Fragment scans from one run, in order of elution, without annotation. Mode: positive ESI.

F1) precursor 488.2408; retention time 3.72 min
strong, 50-100% at m/z 166.0543.
medium, 15-50% at m/z 122.0646; 138.0596; 488.2411.
weak, 0-15% at m/z 108.0493; 120.0853; 126.0591; 167.0577; 170.1212; 295.1683.

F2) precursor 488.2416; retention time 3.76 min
strong, 50-100% at m/z 166.0544.
medium, 15-50% at m/z 86.1017; 138.0584; 488.2421.
weak, 0-15% at m/z 120.0858; 122.0647; 126.0601; 199.1852; 243.1376; 295.1695.

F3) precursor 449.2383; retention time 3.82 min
strong, 50-100% at m/z 377.2174; 449.2383.
medium, 15-50% at m/z 120.0860; 378.2204.
weak, 0-15% at m/z 86.1020; 110.0758; 129.1075; 146.0848; 159.0954; 180.1053.

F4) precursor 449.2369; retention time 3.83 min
strong, 50-100% at m/z 377.2164; 449.2385.
medium, 15-50% at m/z 120.0852; 378.2201.
weak, 0-15% at m/z 86.1028; 130.0706; 146.0860; 159.0952; 180.1056; 187.0891.

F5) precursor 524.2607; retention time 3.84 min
strong, 50-100% at m/z 218.1065.
medium, 15-50% at m/z 86.1017; 120.0855; 136.0808; 228.0910; 331.1887.
weak, 0-15% at m/z 110.0743; 147.1178; 219.1095; 313.1797.

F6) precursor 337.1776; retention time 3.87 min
strong, 50-100% at m/z 164.0749.
medium, 15-50% at m/z 136.0801; 182.0850.
weak, 0-15% at m/z 120.0850; 124.0804; 137.0835; 138.0957; 165.0772; 181.1012; 323.1644.

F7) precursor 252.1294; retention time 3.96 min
strong, 50-100% at m/z 105.0741; 131.0898; 133.1061; 145.1059; 147.1211; 159.1207.
medium, 15-50% at m/z 119.0910; 157.1042; 161.1366; 171.0975.

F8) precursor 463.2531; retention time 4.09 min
strong, 50-100% at m/z 391.2330; 463.2526.
medium, 15-50% at m/z 392.2349.
weak, 0-15% at m/z 110.0754; 120.0861; 146.0866; 150.0629; 156.0817; 192.1067; 344.1770.

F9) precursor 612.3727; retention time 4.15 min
strong, 50-100% at m/z 157.1377; 462.2685; 466.2354.
medium, 15-50% at m/z 86.1016; 185.1324; 242.1527; 337.2548; 463.2726; 467.2406; 468.2478.

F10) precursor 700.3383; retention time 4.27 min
strong, 50-100% at m/z 450.1713; 451.1783; 700.3378.
medium, 15-50% at m/z 452.1794; 575.2532; 576.2617; 577.2677; 698.3222.
weak, 0-15% at m/z 573.2382; 574.2458.

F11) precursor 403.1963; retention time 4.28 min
strong, 50-100% at m/z 331.1756; 403.1980.
medium, 15-50% at m/z 332.1782.
weak, 0-15% at m/z 121.1042; 145.1075; 169.1357; 226.0937; 273.1372; 273.1687; 345.1878.

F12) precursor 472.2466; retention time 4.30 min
strong, 50-100% at m/z 180.1063.
medium, 15-50% at m/z 347.1628.
weak, 0-15% at m/z 124.0802; 156.0814; 168.0701; 181.1090; 303.1738; 351.1866; 369.1981; 469.3115.

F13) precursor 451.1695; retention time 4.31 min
strong, 50-100% at m/z 110.0749; 369.0671; 376.2027; 387.0804; 448.2251.
medium, 15-50% at m/z 84.0864; 156.0813; 247.0891; 388.0811; 435.2867.

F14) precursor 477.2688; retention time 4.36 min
strong, 50-100% at m/z 405.2483; 477.2686.
weak, 0-15% at m/z 180.1050; 333.1774; 351.1844; 352.1880; 369.1957; 406.2509; 451.1691; 475.2483.

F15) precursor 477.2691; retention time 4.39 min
strong, 50-100% at m/z 405.2480; 477.2686.
medium, 15-50% at m/z 351.1877; 406.2494.
weak, 0-15% at m/z 110.0756; 180.1056; 247.0869; 369.1979; 370.1984; 475.2712.

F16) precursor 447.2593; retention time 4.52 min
strong, 50-100% at m/z 375.2368; 447.2579.
medium, 15-50% at m/z 124.0799; 376.2411.
weak, 0-15% at m/z 110.0746; 134.0305; 140.1115; 253.1949; 369.1967; 445.2596.

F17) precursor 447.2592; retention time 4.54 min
strong, 50-100% at m/z 375.2378; 447.2590.
medium, 15-50% at m/z 124.0798; 376.2411.
weak, 0-15% at m/z 110.0769; 140.1112; 159.1206; 253.1958; 351.1852; 377.2400.

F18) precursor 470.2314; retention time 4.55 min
strong, 50-100% at m/z 303.0527.
medium, 15-50% at m/z 345.1468; 468.3096.
weak, 0-15% at m/z 110.0754; 123.0485; 156.0801; 180.1041; 304.0573; 346.1491; 347.1597.

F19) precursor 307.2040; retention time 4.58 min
strong, 50-100% at m/z 122.1009; 182.1213.
medium, 15-50% at m/z 164.1104; 180.1064.
weak, 0-15% at m/z 105.0734; 121.0938; 123.1066; 126.0972; 183.1242; 247.1848.

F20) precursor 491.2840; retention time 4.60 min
strong, 50-100% at m/z 419.2635; 491.2839.
medium, 15-50% at m/z 420.2672.
weak, 0-15% at m/z 120.0849; 149.1014; 333.1764; 351.1884; 369.1986; 421.2667; 489.3206.

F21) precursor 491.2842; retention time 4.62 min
strong, 50-100% at m/z 419.2632; 491.2840.
medium, 15-50% at m/z 420.2672.
weak, 0-15% at m/z 180.1056; 204.0682; 351.1881; 367.1305; 369.1454; 369.1969; 489.3197.

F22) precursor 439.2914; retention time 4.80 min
strong, 50-100% at m/z 123.0486; 131.0745; 277.1815.
medium, 15-50% at m/z 85.0336; 103.0800; 249.1896; 278.1840; 379.2116; 439.2883.
weak, 0-15% at m/z 144.1058.

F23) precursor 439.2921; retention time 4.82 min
strong, 50-100% at m/z 131.0749.
medium, 15-50% at m/z 103.0809; 123.0475; 137.0643; 277.1835.
weak, 0-15% at m/z 85.0331; 132.0783; 163.0807; 249.1877; 439.2920.

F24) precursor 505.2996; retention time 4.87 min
strong, 50-100% at m/z 433.2795; 505.2998.
medium, 15-50% at m/z 355.2649; 434.2844.
weak, 0-15% at m/z 147.1227; 213.1653; 356.2669; 373.2744; 435.2866; 503.3180.

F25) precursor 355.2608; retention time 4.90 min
strong, 50-100% at m/z 105.0747; 135.1202; 145.1065; 147.1223; 157.1042; 159.1217; 199.1532; 213.1660; 353.2371.
medium, 15-50% at m/z 143.0904.

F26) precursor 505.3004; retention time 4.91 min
strong, 50-100% at m/z 505.3008.
medium, 15-50% at m/z 355.2651; 433.2788.
weak, 0-15% at m/z 200.0945; 356.2676; 373.2770; 434.2828; 447.2939; 503.2982; 503.3313.

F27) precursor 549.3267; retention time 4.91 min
strong, 50-100% at m/z 549.3263.
medium, 15-50% at m/z 477.3058; 547.3591.
weak, 0-15% at m/z 299.1790; 300.1844; 381.3183; 399.3286; 455.3156; 478.3074; 546.3503.

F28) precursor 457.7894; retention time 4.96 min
strong, 50-100% at m/z 389.2533.
medium, 15-50% at m/z 149.0999; 447.2433.
weak, 0-15% at m/z 107.0899; 147.1203; 159.1224; 355.2657; 390.2559; 429.2321; 431.2670.

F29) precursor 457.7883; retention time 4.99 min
strong, 50-100% at m/z 389.2535.
medium, 15-50% at m/z 149.1002; 447.2429.
weak, 0-15% at m/z 105.0753; 159.1199; 161.1366; 189.1318; 351.1886; 355.2651; 390.2556.

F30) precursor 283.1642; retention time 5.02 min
strong, 50-100% at m/z 206.1194; 215.1231; 224.1286.
medium, 15-50% at m/z 105.0750; 159.1210; 187.1098; 197.1123; 200.1182; 233.1336; 271.1242.

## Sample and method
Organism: Mus musculus
MS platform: impact
Study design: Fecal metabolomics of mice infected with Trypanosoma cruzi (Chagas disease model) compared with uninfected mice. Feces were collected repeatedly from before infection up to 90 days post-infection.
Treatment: Trypanosoma cruzi infection (CL+Luc)
Extract: 50% methanol
Time: day 64 post-infection
Material: feces
Health: Chagas disease (infected)
Method: LC-MS C18 positive ESI, maXis Impact
Latitude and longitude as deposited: 32.84 N, 117.26 W
Infection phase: post
